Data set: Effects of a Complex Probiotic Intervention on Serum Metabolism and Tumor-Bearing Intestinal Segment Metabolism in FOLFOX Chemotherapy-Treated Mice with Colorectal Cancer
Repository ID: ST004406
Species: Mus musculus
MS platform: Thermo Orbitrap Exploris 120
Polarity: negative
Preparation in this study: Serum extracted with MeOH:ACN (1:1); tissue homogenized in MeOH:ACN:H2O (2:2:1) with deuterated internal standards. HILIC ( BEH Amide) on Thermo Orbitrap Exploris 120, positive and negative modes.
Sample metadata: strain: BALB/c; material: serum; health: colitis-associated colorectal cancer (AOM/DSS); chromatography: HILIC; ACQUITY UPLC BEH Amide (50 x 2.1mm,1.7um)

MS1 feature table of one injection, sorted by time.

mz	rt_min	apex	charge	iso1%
507.778	0.09	2.4e4	-	-
129.018	0.10	4.1e4	-	-
752.336	0.11	2.0e4	-	-
350.906	0.11	2.0e4	-	-
155.946	0.13	2.4e4	-	-
396.875	0.15	2.0e4	-	-
94.982	0.17	6.1e4	-	-
248.972	0.19	1.9e5	-	-
199.169	0.31	1.4e6	-	-
780.586	0.34	1.7e6	-	-
1112.821	0.35	1.6e6	1	86
573.427	0.35	9.8e5	-	-
121.028	0.35	7.6e5	-	-
628.463	0.36	1.4e6	-	-
465.302	0.36	1.4e6	-	-
520.290	0.36	1.2e6	-	-
379.224	0.36	1.1e6	-	-
182.045	0.37	1.8e6	-	-
415.214	0.37	1.1e6	-	-
265.217	0.40	1.7e6	-	-
173.071	0.40	1.3e6	-	-
1076.784	0.42	1.8e6	-	-
229.180	0.42	1.4e6	-	-
775.544	0.42	1.2e6	-	-
415.178	0.42	8.9e5	-	-
311.167	0.42	6.9e5	-	-
294.214	0.43	1.6e6	-	-
129.050	0.44	1.5e6	-	-
263.164	0.44	1.1e6	-	-
531.440	0.44	6.9e5	-	-
501.393	0.44	6.4e5	-	-
219.174	0.44	4.9e5	-	-
257.211	0.44	4.2e5	-	-
477.393	0.44	3.4e5	-	-
183.102	0.45	1.6e6	-	-
971.656	0.45	1.3e6	1	49
555.439	0.45	1.1e6	-	-
164.035	0.45	9.1e5	-	-
172.957	0.45	6.6e5	-	-
821.564	0.45	6.6e5	-	-
155.107	0.45	6.4e5	-	-
763.556	0.45	5.8e5	-	-
76.970	0.45	5.6e5	-	-
447.346	0.45	5.6e5	-	-
865.639	0.45	4.7e5	-	-
503.408	0.45	4.6e5	-	-
205.159	0.45	4.1e5	-	-
793.538	0.45	4.1e5	-	-
445.330	0.45	3.7e5	-	-
249.024	0.45	2.5e5	-	-
429.300	0.46	1.6e6	-	-
443.173	0.46	1.0e6	-	-
781.483	0.46	1.0e6	1	38
155.001	0.46	9.6e5	-	-
872.690	0.46	7.0e5	-	-
347.185	0.46	5.7e5	-	-
870.677	0.46	3.7e5	-	-
769.543	0.46	3.0e5	-	-
160.842	0.47	1.5e6	-	-
184.822	0.47	1.5e6	-	-
180.826	0.47	1.4e6	-	-
725.555	0.47	1.2e6	-	-
198.798	0.47	1.1e6	-	-
142.917	0.47	8.9e5	-	-
162.840	0.47	8.6e5	-	-
393.163	0.47	8.5e5	-	-
178.843	0.47	8.0e5	-	-
959.609	0.47	7.2e5	1	48
395.161	0.47	7.1e5	-	-
711.538	0.47	6.9e5	-	-
158.844	0.47	6.9e5	-	-
860.478	0.47	6.0e5	1	35
709.523	0.47	5.7e5	-	-
196.800	0.47	5.0e5	-	-
224.032	0.47	4.5e5	-	-
141.091	0.47	4.1e5	-	-
297.133	0.47	3.8e5	-	-
153.019	0.47	3.4e5	-	-
894.592	0.47	3.3e5	-	-
743.522	0.47	2.3e5	-	-
215.164	0.48	1.1e6	-	-
273.974	0.48	1.1e6	-	-
271.976	0.48	1.1e6	-	-
840.492	0.48	9.1e5	1	42
987.639	0.48	8.5e5	1	66
180.841	0.48	8.1e5	-	-
140.919	0.48	7.6e5	-	-
407.315	0.48	7.5e5	-	-
890.507	0.48	7.2e5	1	47
551.302	0.48	6.7e5	-	-
888.508	0.48	6.7e5	-	-
233.931	0.48	6.5e5	-	-
868.523	0.48	5.9e5	-	-
174.055	0.48	5.6e5	-	-
697.522	0.48	5.5e5	-	-
101.060	0.48	5.3e5	-	-
433.140	0.48	5.3e5	-	-
200.796	0.48	4.9e5	-	-
445.121	0.48	4.9e5	-	-
431.142	0.48	4.8e5	-	-
961.622	0.48	3.9e5	-	-
284.053	0.48	3.7e5	-	-
695.508	0.48	3.2e5	-	-
887.546	0.48	2.9e5	-	-
857.671	0.48	2.4e5	-	-
243.964	0.48	2.4e5	-	-
423.237	0.50	1.2e6	-	-
765.505	0.50	8.4e5	1	45
869.671	0.50	7.2e5	-	-
243.043	0.50	5.3e5	-	-
900.631	0.50	5.0e5	1	49
140.986	0.50	4.5e5	-	-
197.042	0.50	4.2e5	-	-
884.479	0.50	3.6e5	-	-
222.764	0.50	2.9e5	-	-
403.188	0.50	2.8e5	-	-
886.480	0.50	2.6e5	-	-
224.762	0.50	2.0e5	-	-
429.127	0.50	1.8e5	-	-
210.007	0.51	1.2e6	-	-
258.963	0.51	1.1e6	-	-
256.966	0.51	1.0e6	-	-
281.174	0.51	5.9e5	-	-
154.947	0.51	2.9e5	-	-
385.149	0.51	2.5e5	-	-
741.507	0.51	2.4e5	-	-
194.012	0.51	2.2e5	-	-
866.644	0.51	2.2e5	-	-
208.064	0.51	1.8e5	-	-
871.688	0.52	1.5e6	-	-
761.579	0.52	1.5e6	1	50
820.555	0.52	9.3e5	-	-
496.271	0.52	9.3e5	1	36
846.578	0.52	8.3e5	-	-
473.362	0.52	4.5e5	-	-
531.298	0.52	4.4e5	-	-
926.605	0.52	2.8e5	-	-
789.608	0.52	2.8e5	-	-
449.362	0.52	2.7e5	-	-
116.071	0.52	1.4e5	-	-
159.102	0.53	6.2e5	-	-
342.173	0.53	6.0e5	-	-
145.036	0.53	3.9e5	-	-
125.035	0.53	3.8e5	-	-
169.849	0.53	2.9e5	-	-
793.579	0.53	2.4e5	-	-
178.050	0.53	2.4e5	-	-
221.066	0.53	2.1e5	-	-
873.695	0.53	2.0e5	-	-
217.002	0.54	1.0e6	-	-
908.671	0.54	8.0e5	-	-
874.593	0.54	7.5e5	1	76
367.211	0.54	6.4e5	-	-
120.045	0.54	6.3e5	-	-
295.154	0.54	5.3e5	-	-
92.050	0.54	4.4e5	-	-
227.128	0.54	3.8e5	-	-
255.046	0.54	3.2e5	-	-
127.076	0.54	2.8e5	-	-
201.025	0.54	2.5e5	-	-
179.107	0.54	2.3e5	-	-
187.133	0.55	1.5e6	-	-
832.618	0.55	1.5e6	1	54
151.051	0.55	1.2e6	-	-
147.029	0.55	7.7e5	-	-
912.506	0.55	3.7e5	-	-
223.027	0.55	2.6e5	-	-
99.179	0.56	1.7e6	-	-
867.551	0.56	1.5e6	-	-
180.033	0.56	1.4e6	-	-
855.631	0.56	9.5e5	-	-
99.290	0.56	9.0e5	-	-
293.086	0.56	5.1e5	-	-
209.081	0.56	5.0e5	-	-
431.190	0.56	4.6e5	-	-
307.201	0.56	4.2e5	-	-
255.087	0.56	4.0e5	-	-
159.064	0.56	3.7e5	-	-
91.055	0.56	3.2e5	-	-
89.286	0.56	3.1e5	-	-
187.097	0.56	2.3e5	-	-
641.088	0.56	2.3e5	-	-
345.206	0.57	1.7e6	1	24
770.508	0.57	1.4e6	1	44
86.172	0.57	1.4e6	-	-
834.634	0.57	1.1e6	1	45
788.557	0.57	1.0e6	1	52
86.508	0.57	8.2e5	-	-
862.556	0.57	7.2e5	-	-
943.596	0.57	6.5e5	-	-
523.253	0.57	5.7e5	-	-
967.596	0.57	5.7e5	-	-
89.399	0.57	5.4e5	-	-
85.836	0.57	4.4e5	-	-
86.620	0.57	4.0e5	-	-
921.601	0.57	3.5e5	-	-
425.362	0.57	3.0e5	-	-
175.097	0.57	2.5e5	-	-
759.513	0.57	2.2e5	-	-
89.510	0.57	2.1e5	-	-
80.965	0.57	2.1e5	-	-
954.601	0.58	1.4e6	1	53
86.284	0.58	1.4e6	-	-
764.557	0.58	1.4e6	1	51
83.057	0.58	1.4e6	-	-
762.541	0.58	1.4e6	1	57
577.481	0.58	1.3e6	1	40
90.730	0.58	1.2e6	-	-
926.567	0.58	1.1e6	1	53
956.617	0.58	1.1e6	-	-
83.505	0.58	1.1e6	-	-
939.565	0.58	7.1e5	-	-
236.104	0.58	5.2e5	-	-
579.495	0.58	4.7e5	-	-
982.633	0.58	4.4e5	-	-
941.583	0.58	4.0e5	-	-
529.329	0.58	3.7e5	-	-
980.621	0.58	2.6e5	-	-
93.621	0.60	1.5e6	-	-
732.494	0.60	1.5e6	1	53
720.494	0.60	1.4e6	-	-
788.516	0.60	1.3e6	1	53
575.466	0.60	1.2e6	1	31
83.170	0.60	1.1e6	-	-
73.029	0.60	9.3e5	-	-
80.391	0.60	8.8e5	-	-
365.195	0.60	8.0e5	-	-
83.618	0.60	7.5e5	-	-
744.494	0.60	7.1e5	-	-
766.570	0.60	6.9e5	1	73
86.396	0.60	6.3e5	-	-
83.281	0.60	6.2e5	-	-
958.634	0.60	5.8e5	-	-
86.732	0.60	5.6e5	-	-
794.567	0.60	5.5e5	-	-
535.398	0.60	5.5e5	-	-
718.479	0.60	5.1e5	-	-
267.071	0.60	4.0e5	-	-
336.147	0.60	4.0e5	-	-
83.729	0.60	3.8e5	-	-
573.450	0.60	3.6e5	-	-
86.844	0.60	2.9e5	-	-
301.103	0.61	1.4e6	-	-
708.494	0.61	1.0e6	1	38
201.112	0.61	8.3e5	-	-
734.509	0.61	7.9e5	1	37
694.479	0.61	6.4e5	-	-
265.107	0.61	5.3e5	-	-
91.066	0.62	9.5e5	-	-
397.331	0.62	7.3e5	-	-
343.102	0.62	5.3e5	-	-
204.145	0.62	3.4e5	-	-
145.086	0.62	2.9e5	-	-
799.558	0.63	8.8e5	-	-
161.998	0.63	5.7e5	-	-
151.039	0.64	1.1e6	-	-
712.525	0.64	1.1e6	-	-
147.011	0.64	1.1e6	-	-
876.555	0.64	1.1e6	1	65
240.159	0.64	9.8e5	-	-
80.727	0.64	8.1e5	-	-
132.074	0.64	6.9e5	-	-
696.493	0.64	6.6e5	-	-
327.107	0.64	6.6e5	-	-
241.071	0.64	6.5e5	-	-
77.612	0.64	6.4e5	-	-
86.024	0.64	6.4e5	-	-
85.171	0.64	5.3e5	-	-
855.499	0.64	4.2e5	-	-
207.102	0.64	3.4e5	-	-
88.175	0.64	3.2e5	-	-
117.070	0.64	3.0e5	-	-
903.574	0.64	2.9e5	-	-
125.035	0.64	2.8e5	-	-
335.221	0.65	1.7e6	-	-
329.174	0.65	1.7e6	-	-
331.190	0.65	1.6e6	-	-
142.060	0.65	1.5e6	-	-
253.216	0.65	1.5e6	-	-
809.622	0.65	1.4e6	1	53
945.630	0.65	1.4e6	1	90
878.575	0.65	1.3e6	-	-
904.588	0.65	1.3e6	1	59
266.138	0.65	1.3e6	-	-
920.582	0.65	1.3e6	-	-
770.566	0.65	1.3e6	1	45
228.159	0.65	1.3e6	-	-
784.619	0.65	1.2e6	1	59
119.034	0.65	1.1e6	-	-
252.159	0.65	1.1e6	-	-
82.504	0.65	1.0e6	-	-
80.951	0.65	1.0e6	-	-
227.201	0.65	9.5e5	-	-
507.221	0.65	8.6e5	1	32
519.403	0.65	7.9e5	1	45
447.167	0.65	7.2e5	-	-
795.545	0.65	7.0e5	-	-
161.045	0.65	7.0e5	-	-
130.066	0.65	6.8e5	-	-
107.050	0.65	6.7e5	-	-
684.494	0.65	6.6e5	-	-
88.064	0.65	6.5e5	-	-
359.185	0.65	6.4e5	-	-
166.050	0.65	5.9e5	-	-
686.509	0.65	5.7e5	-	-
973.658	0.65	5.6e5	1	60
90.950	0.65	5.6e5	-	-
672.496	0.65	5.5e5	-	-
239.128	0.65	5.4e5	-	-
796.584	0.65	5.3e5	-	-
77.836	0.65	4.9e5	-	-
81.062	0.65	4.7e5	-	-
944.585	0.65	4.7e5	-	-
183.102	0.65	4.4e5	-	-
712.489	0.65	4.2e5	-	-
84.066	0.65	4.2e5	-	-
254.175	0.65	4.2e5	-	-
547.434	0.65	4.1e5	-	-
82.616	0.65	4.0e5	-	-
157.123	0.65	4.0e5	-	-
465.356	0.65	4.0e5	-	-
224.128	0.65	3.7e5	-	-
136.040	0.65	3.6e5	-	-
146.045	0.65	3.6e5	-	-
551.466	0.65	3.6e5	-	-
199.133	0.65	3.5e5	-	-
549.450	0.65	3.4e5	-	-
327.216	0.65	3.4e5	-	-
517.387	0.65	3.3e5	-	-
520.245	0.65	3.3e5	-	-
103.040	0.65	2.8e5	-	-
537.414	0.65	2.7e5	-	-
397.185	0.65	2.6e5	-	-
119.976	0.66	1.7e6	-	-
366.118	0.66	1.6e6	-	-
201.149	0.66	1.5e6	-	-
163.039	0.66	1.2e6	-	-
349.237	0.66	1.2e6	-	-
277.216	0.66	1.0e6	-	-
75.008	0.66	9.9e5	-	-
512.267	0.66	9.1e5	-	-
157.086	0.66	8.9e5	-	-
119.016	0.66	8.6e5	-	-
145.050	0.66	8.0e5	-	-
175.024	0.66	7.6e5	-	-
147.044	0.66	7.6e5	-	-
521.419	0.66	6.3e5	-	-
329.232	0.66	6.2e5	-	-
349.149	0.66	6.0e5	-	-
214.144	0.66	5.7e5	-	-
859.531	0.66	5.7e5	-	-
304.235	0.66	5.5e5	-	-
287.007	0.66	5.5e5	-	-
593.476	0.66	4.5e5	-	-
635.377	0.66	4.4e5	-	-
250.144	0.66	4.3e5	-	-
269.175	0.66	4.3e5	-	-
311.167	0.66	4.2e5	-	-
299.221	0.66	4.2e5	-	-
427.195	0.66	3.8e5	-	-
491.372	0.66	3.7e5	-	-
237.112	0.66	3.6e5	-	-
76.970	0.66	3.6e5	-	-
297.242	0.66	3.3e5	-	-
127.948	0.66	2.9e5	-	-
79.957	0.66	2.9e5	-	-
297.206	0.66	2.6e5	-	-
217.061	0.66	2.4e5	-	-
461.310	0.67	1.7e6	1	31
509.237	0.67	1.5e6	1	30
555.271	0.67	1.2e6	1	37
511.253	0.67	1.1e6	-	-
245.117	0.67	9.8e5	-	-
994.618	0.67	8.8e5	1	65
351.216	0.67	8.7e5	-	-
101.060	0.67	8.0e5	-	-
761.578	0.67	7.8e5	1	46
513.269	0.67	7.3e5	-	-
481.279	0.67	7.2e5	-	-
505.279	0.67	7.0e5	-	-
195.050	0.67	6.5e5	-	-
557.287	0.67	4.7e5	-	-
83.013	0.67	3.9e5	-	-
125.060	0.67	3.7e5	-	-
527.284	0.67	3.6e5	-	-
465.269	0.67	3.5e5	-	-
349.201	0.67	3.4e5	-	-
493.388	0.67	3.1e5	-	-
145.014	0.67	2.7e5	-	-
130.087	0.67	2.2e5	-	-
369.299	0.68	1.6e6	1	24
299.076	0.68	1.4e6	-	-
914.549	0.68	1.4e6	1	43
250.111	0.68	1.2e6	-	-
984.624	0.68	1.2e6	1	56
962.629	0.68	1.0e6	1	50
103.003	0.68	9.9e5	-	-
665.388	0.68	7.0e5	-	-
223.045	0.68	6.5e5	-	-
423.164	0.68	4.3e5	-	-
